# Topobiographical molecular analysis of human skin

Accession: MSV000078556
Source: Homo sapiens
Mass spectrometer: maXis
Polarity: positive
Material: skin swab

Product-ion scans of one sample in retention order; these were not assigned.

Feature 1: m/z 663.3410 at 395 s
112.094 (2), 125.094 (3), 133.087 (1), 141.113 (3), 142.939 (4), 147.118 (2), 151.036 (1), 173.016 (2), 195.060 (3), 207.173 (2), 212.143 (1), 237.067 (2), 239.086 (4), 265.103 (2), 274.176 (2), 283.105 (2), 309.127 (3), 315.292 (2), 363.246 (4), 372.196 (2), 407.279 (2), 455.344 (2), 471.331 (2), 499.362 (5), 543.388 (19), 544.389 (9), 545.392 (3), 561.396 (3), 562.395 (3), 563.410 (4), 575.283 (2), 583.391 (2), 583.442 (2), 660.510 (3), 661.392 (2), 663.335 (100)

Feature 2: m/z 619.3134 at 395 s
101.061 (7), 107.005 (4), 116.114 (4), 142.939 (7), 160.955 (3), 165.014 (4), 173.084 (3), 194.128 (4), 195.071 (4), 196.022 (4), 199.102 (4), 200.175 (5), 201.124 (3), 227.160 (3), 239.093 (8), 263.191 (3), 265.103 (5), 269.936 (4), 283.110 (4), 287.166 (4), 290.928 (7), 319.224 (5), 328.200 (4), 380.179 (3), 441.131 (3), 443.338 (3), 495.394 (4), 499.356 (9), 503.324 (4), 539.414 (13), 540.397 (5), 599.470 (4), 616.391 (4), 616.494 (4), 617.414 (4), 619.309 (100)

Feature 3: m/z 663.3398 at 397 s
131.070 (3), 141.114 (3), 151.035 (4), 161.018 (3), 177.048 (3), 182.048 (3), 195.058 (4), 199.099 (5), 231.123 (3), 239.088 (5), 265.153 (2), 266.121 (3), 309.132 (5), 319.222 (2), 337.101 (3), 339.196 (3), 363.249 (4), 366.302 (4), 369.226 (3), 371.255 (3), 383.185 (3), 397.161 (3), 415.251 (4), 470.172 (3), 499.361 (4), 500.372 (4), 543.384 (16), 544.392 (7), 545.395 (4), 561.403 (4), 562.400 (10), 563.400 (8), 583.382 (3), 583.440 (7), 659.511 (7), 663.336 (100)

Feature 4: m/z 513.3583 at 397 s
103.037 (2), 107.078 (2), 125.097 (2), 133.086 (3), 176.073 (2), 177.116 (9), 199.130 (3), 210.114 (3), 213.223 (2), 221.139 (4), 249.056 (3), 257.251 (3), 259.168 (2), 261.022 (2), 265.165 (3), 275.713 (3), 278.154 (2), 283.311 (2), 289.137 (2), 301.277 (3), 327.200 (9), 346.186 (4), 371.259 (2), 397.272 (12), 398.272 (4), 406.245 (4), 455.318 (9), 457.388 (3), 469.212 (2), 495.391 (25), 495.518 (2), 496.389 (10), 505.851 (3), 506.863 (3), 511.338 (20), 513.355 (100)

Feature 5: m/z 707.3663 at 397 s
134.046 (4), 155.134 (3), 163.074 (3), 163.981 (3), 183.034 (3), 183.111 (3), 232.131 (3), 243.125 (5), 267.086 (3), 273.180 (3), 281.093 (3), 283.109 (4), 309.118 (3), 311.299 (3), 314.864 (3), 331.166 (3), 347.223 (3), 407.270 (3), 413.267 (5), 450.120 (3), 480.781 (3), 584.514 (3), 587.412 (30), 588.419 (9), 590.443 (3), 603.397 (3), 605.425 (13), 606.426 (32), 607.431 (17), 608.443 (9), 645.394 (3), 662.364 (3), 703.543 (3), 704.439 (3), 704.541 (6), 707.362 (100)

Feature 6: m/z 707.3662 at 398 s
135.116 (3), 142.942 (2), 168.108 (3), 222.204 (3), 227.055 (2), 239.085 (3), 266.154 (2), 275.181 (2), 276.069 (2), 283.110 (2), 283.154 (2), 287.146 (2), 295.155 (3), 319.224 (4), 327.160 (2), 331.164 (4), 345.188 (2), 377.211 (5), 401.221 (2), 410.304 (3), 416.254 (3), 417.284 (2), 419.273 (3), 492.337 (3), 587.409 (25), 588.416 (10), 603.409 (3), 605.431 (9), 606.431 (12), 607.432 (7), 608.435 (4), 627.467 (4), 662.462 (2), 704.543 (3), 705.470 (3), 707.363 (100)

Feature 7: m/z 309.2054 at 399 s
95.088 (5), 97.103 (6), 104.073 (6), 105.071 (5), 109.102 (6), 121.069 (6), 121.101 (5), 123.079 (9), 135.118 (5), 137.097 (6), 140.979 (6), 145.112 (6), 147.118 (10), 165.124 (5), 166.088 (5), 167.035 (5), 175.154 (12), 181.094 (6), 181.123 (8), 183.140 (10), 207.177 (9), 211.168 (15), 213.225 (5), 221.106 (5), 251.131 (5), 251.869 (5), 256.207 (6), 257.226 (6), 261.263 (5), 271.241 (8), 282.241 (5), 291.230 (13), 291.277 (6), 292.884 (5), 307.219 (5), 309.204 (100)

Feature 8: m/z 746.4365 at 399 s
141.118 (8), 142.091 (7), 155.102 (9), 163.028 (8), 191.137 (7), 195.116 (7), 229.154 (7), 251.080 (7), 259.037 (8), 263.172 (7), 295.264 (7), 309.198 (6), 311.209 (7), 315.178 (9), 317.204 (8), 323.116 (7), 327.203 (7), 353.000 (7), 360.333 (7), 401.237 (7), 413.205 (7), 461.757 (8), 490.151 (9), 525.235 (7), 578.353 (7), 603.366 (9), 631.446 (27), 649.450 (100), 650.456 (47), 651.452 (16), 671.506 (17), 684.112 (8), 694.358 (7), 725.409 (7), 729.532 (17), 730.553 (7)

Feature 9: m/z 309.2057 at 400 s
137.139 (8), 149.135 (6), 151.144 (6), 189.133 (7), 211.165 (7), 221.151 (6), 271.287 (6), 280.297 (6), 294.240 (11), 307.199 (7), 307.255 (6), 309.202 (100)

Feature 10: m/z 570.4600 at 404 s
91.058 (7), 101.059 (6), 109.104 (6), 113.134 (6), 117.933 (6), 119.085 (6), 123.119 (6), 133.087 (25), 135.077 (9), 136.121 (6), 177.112 (10), 181.129 (6), 183.085 (6), 196.006 (6), 221.141 (6), 225.145 (6), 227.094 (7), 227.237 (6), 239.140 (6), 243.148 (9), 277.215 (8), 306.127 (10), 315.292 (6), 334.243 (6), 371.229 (18), 372.228 (9), 465.382 (6), 509.415 (10), 511.349 (6), 537.327 (7), 553.429 (100), 554.431 (36), 555.430 (8), 567.342 (7), 568.424 (8), 570.460 (88)

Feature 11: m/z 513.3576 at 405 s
123.121 (2), 130.997 (2), 131.041 (2), 133.088 (2), 134.094 (2), 156.960 (2), 167.112 (2), 173.078 (2), 213.175 (2), 257.089 (2), 259.124 (3), 261.153 (2), 284.054 (3), 291.172 (2), 297.176 (2), 311.181 (4), 317.714 (2), 319.101 (2), 319.201 (2), 331.206 (2), 342.258 (2), 348.240 (8), 348.745 (4), 357.240 (3), 397.269 (12), 398.282 (3), 398.379 (2), 406.756 (2), 411.293 (4), 412.318 (2), 439.280 (3), 440.288 (3), 455.314 (4), 466.393 (3), 511.341 (6), 513.355 (100)

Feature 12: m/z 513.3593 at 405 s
91.054 (2), 99.043 (3), 109.023 (2), 161.140 (2), 174.142 (2), 177.089 (9), 178.088 (2), 205.119 (2), 230.138 (2), 233.116 (2), 238.063 (2), 273.150 (3), 297.180 (2), 311.190 (4), 313.208 (3), 328.209 (3), 339.234 (3), 346.194 (2), 348.244 (16), 348.742 (5), 349.156 (2), 350.237 (2), 351.727 (2), 352.211 (2), 357.756 (2), 377.205 (2), 397.270 (10), 398.277 (3), 399.277 (3), 411.281 (3), 427.306 (2), 439.285 (4), 455.311 (12), 510.421 (3), 511.338 (7), 513.354 (100)

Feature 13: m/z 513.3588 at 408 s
99.044 (2), 105.033 (14), 105.071 (2), 109.099 (1), 123.044 (2), 132.092 (1), 143.106 (3), 147.082 (1), 161.021 (1), 177.092 (44), 178.095 (3), 195.144 (1), 217.118 (2), 244.135 (2), 267.092 (1), 277.143 (2), 281.216 (1), 314.228 (2), 340.234 (3), 377.196 (5), 397.273 (8), 398.282 (2), 399.287 (4), 399.335 (1), 400.291 (3), 401.324 (1), 411.291 (2), 412.292 (1), 439.277 (2), 455.312 (3), 456.295 (1), 457.322 (3), 481.305 (2), 499.239 (2), 511.341 (4), 513.354 (100)

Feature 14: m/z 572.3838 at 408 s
95.085 (7), 105.075 (7), 107.087 (12), 109.103 (8), 117.088 (7), 123.083 (6), 125.097 (11), 132.103 (7), 133.091 (7), 135.079 (6), 135.121 (8), 141.089 (7), 151.993 (7), 161.100 (7), 183.218 (7), 250.186 (7), 261.121 (6), 294.125 (17), 309.173 (9), 310.184 (8), 321.239 (14), 357.209 (7), 371.231 (24), 415.276 (7), 431.294 (8), 510.005 (11), 515.331 (7), 529.335 (7), 537.333 (8), 553.421 (21), 554.437 (14), 569.438 (9), 570.358 (8), 570.455 (30), 570.547 (7), 572.383 (100)

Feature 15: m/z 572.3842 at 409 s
105.067 (8), 111.085 (8), 133.087 (23), 175.117 (9), 177.164 (9), 197.922 (9), 226.034 (11), 229.103 (9), 249.273 (9), 275.194 (11), 281.160 (9), 281.237 (9), 282.251 (9), 291.189 (9), 295.226 (11), 307.151 (9), 315.284 (12), 319.225 (12), 321.238 (16), 353.146 (9), 371.231 (20), 406.246 (16), 442.756 (9), 493.285 (9), 509.998 (11), 528.005 (9), 531.386 (9), 533.344 (9), 535.316 (12), 537.322 (9), 553.429 (26), 554.429 (15), 555.429 (9), 570.457 (43), 570.852 (9), 572.381 (100)

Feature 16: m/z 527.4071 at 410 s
107.086 (26), 119.087 (27), 130.068 (22), 133.105 (20), 148.123 (21), 154.061 (19), 159.117 (32), 161.129 (25), 173.140 (29), 177.113 (24), 177.156 (26), 183.144 (19), 221.139 (22), 227.167 (32), 228.167 (28), 247.125 (21), 275.197 (81), 309.195 (28), 313.214 (32), 327.199 (100), 345.238 (22), 387.248 (36), 389.265 (27), 397.274 (23), 407.282 (21), 411.294 (34), 412.294 (19), 453.294 (61), 455.294 (21), 471.305 (44), 509.406 (75), 509.455 (23), 510.408 (38), 511.330 (23), 512.343 (23), 525.329 (34)

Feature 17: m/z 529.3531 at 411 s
133.088 (6), 153.093 (5), 177.114 (8), 217.121 (4), 221.138 (5), 247.128 (8), 265.145 (10), 275.198 (6), 287.193 (7), 288.221 (7), 303.194 (5), 313.213 (11), 327.197 (7), 329.215 (9), 363.219 (8), 371.256 (8), 389.261 (6), 397.270 (27), 398.274 (10), 411.284 (11), 413.261 (16), 439.281 (10), 451.323 (4), 453.294 (7), 454.307 (5), 469.292 (10), 471.309 (9), 472.301 (6), 509.405 (10), 510.414 (8), 511.338 (10), 511.412 (5), 526.432 (12), 527.334 (13), 527.440 (6), 529.348 (100)

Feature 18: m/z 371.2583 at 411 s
95.088 (5), 99.078 (5), 109.058 (4), 123.119 (6), 133.101 (5), 169.099 (5), 187.156 (5), 200.986 (4), 205.068 (5), 259.258 (4), 261.211 (5), 268.267 (3), 276.280 (4), 324.320 (8), 325.345 (5), 326.324 (4), 333.294 (5), 347.209 (6), 348.196 (3), 350.301 (3), 351.250 (5), 357.271 (4), 366.244 (6), 369.180 (4), 369.256 (7), 369.383 (36), 371.256 (100)

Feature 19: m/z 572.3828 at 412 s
101.063 (8), 105.073 (5), 119.089 (5), 121.107 (5), 123.112 (5), 125.059 (10), 134.090 (5), 137.095 (8), 145.098 (6), 158.115 (7), 161.137 (5), 166.006 (5), 196.018 (5), 206.148 (5), 224.170 (5), 259.216 (5), 265.164 (5), 275.142 (5), 282.134 (5), 294.131 (6), 312.143 (5), 321.111 (8), 351.749 (7), 371.228 (8), 372.231 (8), 406.246 (11), 424.225 (5), 465.373 (5), 534.331 (7), 553.427 (18), 554.412 (6), 554.442 (9), 555.439 (6), 569.367 (6), 570.449 (41), 572.379 (100)

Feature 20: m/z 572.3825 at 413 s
99.042 (7), 105.070 (11), 119.084 (6), 123.116 (10), 131.087 (6), 133.104 (8), 147.085 (6), 171.101 (6), 177.122 (6), 183.136 (7), 194.203 (7), 217.197 (7), 249.074 (7), 263.126 (7), 294.827 (7), 309.189 (7), 309.273 (6), 319.219 (14), 320.235 (6), 321.242 (15), 322.244 (8), 323.263 (6), 341.155 (6), 371.233 (9), 383.181 (10), 406.246 (7), 459.243 (8), 485.325 (7), 509.368 (7), 534.369 (7), 546.348 (8), 551.349 (7), 553.433 (10), 570.387 (7), 570.448 (9), 572.380 (100)

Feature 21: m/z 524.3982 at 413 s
105.069 (12), 107.086 (27), 109.103 (17), 119.082 (23), 121.101 (12), 123.083 (14), 123.118 (11), 125.095 (33), 131.086 (18), 133.104 (16), 135.079 (12), 135.116 (11), 143.107 (73), 144.111 (15), 145.107 (11), 147.115 (12), 159.107 (21), 161.129 (12), 177.124 (18), 182.133 (11), 187.147 (11), 189.168 (11), 191.184 (14), 203.182 (14), 213.123 (12), 227.164 (11), 235.205 (11), 243.153 (11), 253.220 (15), 271.263 (11), 275.197 (100), 283.160 (11), 327.205 (14), 489.361 (19), 509.398 (47), 524.398 (13)

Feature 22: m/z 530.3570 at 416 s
112.087 (12), 117.088 (20), 123.039 (11), 145.066 (10), 165.093 (10), 175.104 (10), 190.091 (14), 207.097 (10), 244.160 (11), 244.172 (11), 297.178 (18), 301.138 (11), 313.214 (16), 329.212 (23), 355.224 (37), 361.220 (10), 369.238 (15), 371.256 (16), 387.245 (12), 397.270 (26), 398.274 (14), 412.300 (14), 413.265 (37), 414.274 (16), 427.278 (14), 439.273 (21), 453.296 (44), 454.308 (18), 471.312 (16), 472.311 (13), 483.352 (13), 489.275 (10), 511.342 (17), 527.331 (15), 528.345 (12), 530.353 (100)

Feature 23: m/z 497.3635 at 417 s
105.037 (3), 112.085 (3), 121.102 (2), 135.118 (2), 139.116 (2), 147.077 (3), 148.118 (3), 149.100 (2), 158.100 (2), 169.123 (3), 177.091 (5), 185.049 (2), 204.138 (3), 213.079 (2), 215.116 (2), 227.163 (2), 234.131 (2), 257.248 (2), 265.039 (3), 273.181 (5), 275.151 (2), 283.174 (2), 285.154 (2), 287.182 (2), 296.122 (2), 301.252 (3), 330.256 (2), 375.193 (3), 380.313 (3), 383.173 (2), 398.350 (2), 435.129 (2), 437.214 (3), 469.155 (2), 495.343 (15), 497.361 (100)

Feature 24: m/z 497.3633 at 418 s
137.136 (4), 159.122 (3), 194.175 (4), 211.162 (3), 215.095 (3), 229.212 (4), 235.109 (4), 244.925 (4), 266.702 (4), 267.157 (11), 268.170 (5), 273.179 (10), 275.204 (3), 282.211 (4), 282.237 (3), 284.211 (4), 284.718 (3), 284.959 (3), 285.172 (6), 286.174 (4), 301.186 (4), 303.185 (19), 304.194 (8), 360.204 (4), 371.802 (4), 372.357 (4), 379.287 (3), 380.301 (4), 389.303 (3), 403.326 (4), 421.351 (5), 441.355 (3), 495.128 (4), 495.349 (25), 495.446 (4), 497.358 (100)

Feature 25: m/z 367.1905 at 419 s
105.077 (8), 116.972 (17), 128.985 (12), 140.987 (10), 142.977 (14), 144.994 (9), 149.136 (9), 150.982 (11), 154.000 (9), 154.991 (8), 155.990 (11), 158.998 (18), 163.017 (8), 171.101 (8), 174.992 (10), 189.003 (9), 201.169 (13), 273.097 (9), 285.135 (34), 287.129 (8), 303.148 (33), 305.141 (12), 319.153 (10), 321.156 (26), 322.165 (13), 323.145 (15), 324.338 (13), 326.157 (10), 337.167 (9), 339.170 (48), 340.169 (12), 341.165 (13), 344.171 (27), 346.162 (9), 365.134 (43), 365.267 (100)

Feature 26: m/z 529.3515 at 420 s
123.041 (4), 133.088 (5), 177.113 (4), 247.136 (5), 249.145 (8), 265.049 (4), 287.194 (7), 301.174 (4), 308.165 (5), 313.209 (7), 317.172 (4), 319.176 (7), 327.204 (7), 329.210 (13), 363.212 (6), 367.665 (5), 368.227 (10), 369.227 (6), 370.253 (5), 371.267 (13), 387.252 (34), 389.254 (6), 397.270 (6), 400.289 (4), 411.243 (6), 427.291 (8), 429.299 (6), 453.302 (12), 469.276 (6), 471.313 (10), 509.395 (9), 510.406 (6), 511.332 (9), 526.428 (9), 527.331 (14), 529.345 (100)

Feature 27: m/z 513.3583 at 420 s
93.030 (3), 100.048 (2), 129.084 (2), 131.088 (2), 177.095 (2), 203.102 (3), 207.091 (3), 207.180 (3), 209.115 (4), 224.128 (2), 240.163 (2), 248.162 (2), 249.144 (4), 285.178 (3), 301.176 (3), 313.209 (3), 352.145 (3), 368.264 (3), 371.232 (4), 371.262 (4), 372.250 (3), 397.270 (8), 398.274 (4), 399.335 (2), 410.042 (2), 410.287 (2), 415.312 (2), 416.284 (4), 439.289 (3), 453.288 (4), 455.306 (4), 457.326 (4), 495.346 (5), 497.356 (4), 511.337 (30), 513.353 (100)

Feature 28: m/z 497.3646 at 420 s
103.021 (4), 110.067 (4), 111.081 (4), 123.079 (4), 127.077 (4), 135.116 (4), 147.123 (5), 177.106 (4), 193.166 (4), 199.130 (5), 205.128 (4), 211.212 (4), 218.165 (5), 227.091 (4), 233.198 (4), 255.132 (5), 255.234 (4), 261.221 (4), 281.240 (4), 285.285 (7), 319.232 (4), 347.011 (4), 370.242 (4), 374.328 (4), 446.365 (4), 474.398 (4), 480.266 (4), 492.177 (4), 495.346 (10), 497.359 (100)

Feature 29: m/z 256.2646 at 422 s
100.076 (6), 109.100 (6), 152.916 (6), 157.084 (6), 167.146 (8), 181.153 (6), 195.122 (10), 213.222 (7), 217.095 (6), 227.136 (6), 239.148 (6), 243.092 (6), 254.104 (7), 256.263 (100)

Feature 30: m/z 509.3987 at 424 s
95.086 (12), 110.100 (13), 111.048 (13), 119.087 (41), 121.097 (13), 123.079 (13), 123.119 (18), 125.093 (20), 131.089 (22), 133.103 (30), 135.114 (14), 136.081 (13), 143.106 (100), 151.115 (17), 159.117 (14), 160.128 (13), 162.133 (13), 163.110 (24), 173.099 (13), 175.150 (20), 181.119 (19), 199.143 (19), 203.178 (28), 209.150 (22), 213.165 (35), 215.140 (25), 229.195 (29), 250.954 (14), 257.229 (13), 356.831 (13), 397.269 (43), 437.352 (19), 454.357 (13), 455.310 (23), 456.348 (14), 457.367 (18)
